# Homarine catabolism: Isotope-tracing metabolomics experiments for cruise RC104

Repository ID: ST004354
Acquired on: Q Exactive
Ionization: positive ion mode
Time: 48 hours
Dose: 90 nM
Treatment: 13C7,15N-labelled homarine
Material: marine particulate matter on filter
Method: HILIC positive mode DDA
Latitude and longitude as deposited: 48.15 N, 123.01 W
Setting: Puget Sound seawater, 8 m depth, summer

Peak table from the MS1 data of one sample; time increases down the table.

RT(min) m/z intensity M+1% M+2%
1.66 215.1428 6.8e4 - -
1.66 347.1848 6.8e4 - -
1.66 179.1064 6.7e4 - -
1.66 382.2217 6.0e4 - -
1.66 424.3050 5.8e4 - -
1.66 303.1561 5.7e4 - -
1.66 257.1530 4.7e4 - -
1.66 221.1533 4.2e4 - -
1.66 197.1323 3.7e4 - -
1.66 255.1587 3.7e4 - -
1.66 113.0599 3.7e4 - -
1.66 149.0596 2.5e4 - -
1.66 312.1801 2.2e4 - -
1.66 388.2357 2.2e4 - -
1.66 223.0962 2.2e4 - -
1.66 514.3218 2.0e4 - -
1.66 470.2953 2.0e4 - -
1.66 382.2582 2.0e4 - -
1.68 324.2011 7.0e4 - -
1.68 345.1513 6.3e4 - -
1.68 165.0909 5.2e4 - -
1.68 370.2066 4.1e4 - -
1.68 251.1849 3.1e4 - -
1.68 275.1637 2.9e4 - -
1.68 460.2756 2.8e4 - -
1.68 381.2224 2.8e4 - -
1.70 281.1744 9.1e4 - -
1.70 314.2167 7.0e4 - -
1.70 197.1171 4.0e4 - -
1.70 229.1068 3.8e4 - -
1.70 426.2480 3.6e4 - -
1.70 398.2168 2.9e4 - -
1.70 277.1430 2.9e4 - -
1.70 301.2197 2.6e4 - -
1.70 454.2790 2.5e4 - -
1.70 167.0701 2.0e4 - -
1.70 296.1852 1.9e4 - -
1.72 313.1791 6.0e4 - -
1.72 253.1641 5.0e4 - -
1.72 183.1015 3.8e4 - -
1.72 284.1851 3.4e4 - -
1.72 356.2062 3.3e4 - -
1.72 426.2691 3.0e4 - -
1.72 372.2223 2.7e4 - -
1.72 211.0963 2.5e4 - -
1.72 234.1567 2.4e4 - -
1.72 246.2425 2.3e4 - -
1.72 232.1410 2.2e4 - -
1.72 344.2533 2.0e4 - -
1.74 532.2496 7.7e4 - -
1.74 312.2165 6.2e4 - -
1.74 196.1694 5.8e4 - -
1.74 267.1587 4.5e4 - -
1.74 163.1115 4.2e4 - -
1.74 330.2269 3.7e4 - -
1.74 432.2799 3.5e4 - -
1.74 272.2216 3.5e4 - -
1.74 237.1482 3.5e4 - -
1.74 389.1929 3.5e4 - -
1.74 111.0806 3.5e4 - -
1.74 304.2477 2.9e4 - -
1.74 358.2429 2.7e4 - -
1.74 216.1956 2.4e4 - -
1.74 225.1483 2.2e4 - -
1.76 316.2114 5.6e4 - -
1.76 328.1960 5.0e4 - -
1.76 209.1170 4.1e4 - -
1.76 247.1326 3.6e4 - -
1.76 366.2119 3.3e4 - -
1.76 382.2429 2.9e4 - -
1.76 310.2089 2.4e4 - -
1.76 221.1695 2.2e4 - -
1.76 326.1956 1.9e4 - -
1.76 336.2011 1.7e4 - -
1.79 156.1382 9.2e4 - -
1.79 375.2137 8.8e4 24 -
1.79 308.1699 6.4e4 - -
1.79 193.1433 6.0e4 - -
1.79 321.1539 4.0e4 - -
1.79 173.1364 2.7e4 - -
1.79 560.2809 2.3e4 - -
1.79 252.1438 2.2e4 - -
1.79 243.2065 1.7e4 - -
1.81 388.2535 7.9e4 24 -
1.81 314.1957 7.0e4 - -
1.81 210.1698 4.3e4 - -
1.81 338.2168 3.1e4 - -
1.81 241.1180 2.1e4 - -
1.84 182.1386 5.4e4 - -
1.84 165.1120 5.3e4 - -
1.84 169.1221 3.8e4 - -
1.84 187.0963 3.4e4 - -
1.84 291.1434 3.2e4 - -
1.84 274.2008 3.2e4 - -
1.84 276.1803 2.9e4 - -
1.84 227.1275 2.6e4 - -
1.84 195.1015 2.3e4 - -
1.84 258.2061 1.9e4 - -
1.86 327.2009 5.0e4 - -
1.86 294.1543 2.5e4 - -
1.86 422.2379 2.4e4 - -
1.86 424.2322 1.9e4 - -
1.89 117.0548 5.9e4 - -
1.89 326.1806 3.8e4 - -
1.89 215.1752 2.8e4 - -
1.89 171.1378 2.2e4 - -
1.89 454.2277 2.2e4 - -
1.89 354.2117 2.1e4 - -
1.89 482.2593 2.0e4 - -
1.89 454.2796 1.8e4 - -
1.89 388.2686 1.4e4 - -
1.91 217.1908 3.3e4 - -
1.91 328.2113 3.0e4 - -
1.91 354.2270 1.6e4 - -
1.91 348.2739 1.5e4 - -
1.93 218.2113 6.9e4 - -
1.93 143.1066 2.2e4 - -
1.93 223.1174 2.0e4 - -
1.93 532.2962 2.0e4 - -
1.93 137.0596 1.8e4 - -
1.93 322.2220 1.8e4 - -
1.93 440.3002 1.6e4 - -
1.96 346.2583 3.8e4 - -
1.96 163.1480 3.7e4 - -
1.96 348.1649 2.9e4 - -
1.96 215.1276 2.4e4 - -
1.96 297.1692 1.4e4 - -
1.98 302.2433 4.5e4 - -
1.98 208.1695 4.2e4 - -
1.98 300.1801 3.1e4 - -
1.98 251.1307 2.3e4 - -
1.98 124.1121 2.0e4 - -
1.98 246.1828 2.0e4 - -
1.98 259.1534 1.6e4 - -
1.98 239.1276 1.6e4 - -
2.01 372.2740 9.2e4 21 -
2.01 167.1065 7.8e4 - -
2.01 174.1487 7.1e4 - -
2.01 266.1722 4.5e4 - -
2.01 185.1171 4.2e4 - -
2.01 260.1853 3.8e4 - -
2.01 158.1175 3.7e4 - -
2.01 181.1585 3.4e4 - -
2.01 376.1961 2.8e4 - -
2.01 139.1116 2.5e4 - -
2.01 227.1640 2.4e4 - -
2.01 127.1117 1.1e4 - -
2.03 180.1745 7.9e4 - -
2.03 343.2951 4.9e4 - -
2.03 248.1854 2.0e4 - -
2.05 596.2909 4.2e4 - -
2.05 101.0600 3.8e4 - -
2.05 316.2226 3.8e4 - -
2.05 129.0546 1.8e4 - -
2.05 327.2161 1.4e4 - -
2.05 250.1646 1.3e4 - -
2.08 152.1280 7.0e4 - -
2.08 220.1541 6.4e4 - -
2.08 83.0497 5.9e4 - -
2.08 135.1015 5.4e4 - -
2.08 129.0910 4.7e4 - -
2.08 197.0783 3.4e4 - -
2.08 192.1228 2.4e4 - -
2.08 342.2380 2.2e4 - -
2.08 286.2008 1.6e4 - -
2.08 297.1264 1.5e4 - -
2.08 340.2671 1.5e4 - -
2.08 272.1490 1.5e4 - -
2.08 325.2004 1.1e4 - -
2.10 453.3430 5.6e4 - -
2.10 442.2279 1.5e4 - -
2.10 346.1856 1.3e4 - -
2.10 122.5472 1.2e4 - -
2.13 145.1334 4.5e4 - -
2.13 284.2063 3.8e4 - -
2.13 179.1623 1.4e4 - -
2.15 442.2583 6.8e4 28 -
2.15 160.1331 6.3e4 - -
2.15 219.0568 5.2e4 - -
2.15 346.2332 3.0e4 - -
2.15 533.3251 2.1e4 - -
2.15 310.1856 1.7e4 - -
2.15 98.0968 1.6e4 - -
2.15 62.9824 1.4e4 - -
2.15 189.0941 1.3e4 - -
2.17 174.1124 8.3e4 - -
2.17 157.1335 5.2e4 - -
2.17 246.2061 3.7e4 - -
2.17 394.1704 3.5e4 - -
2.17 282.1544 3.3e4 - -
2.17 454.3465 1.9e4 - -
2.17 149.1324 1.7e4 - -
2.17 334.1855 1.7e4 - -
2.17 348.2011 1.6e4 - -
2.17 66.0345 1.5e4 - -
2.17 125.0710 1.5e4 - -
2.17 154.0861 1.4e4 - -
2.17 191.0913 1.4e4 - -
2.19 184.1695 4.7e4 - -
2.19 428.2638 4.1e4 31 -
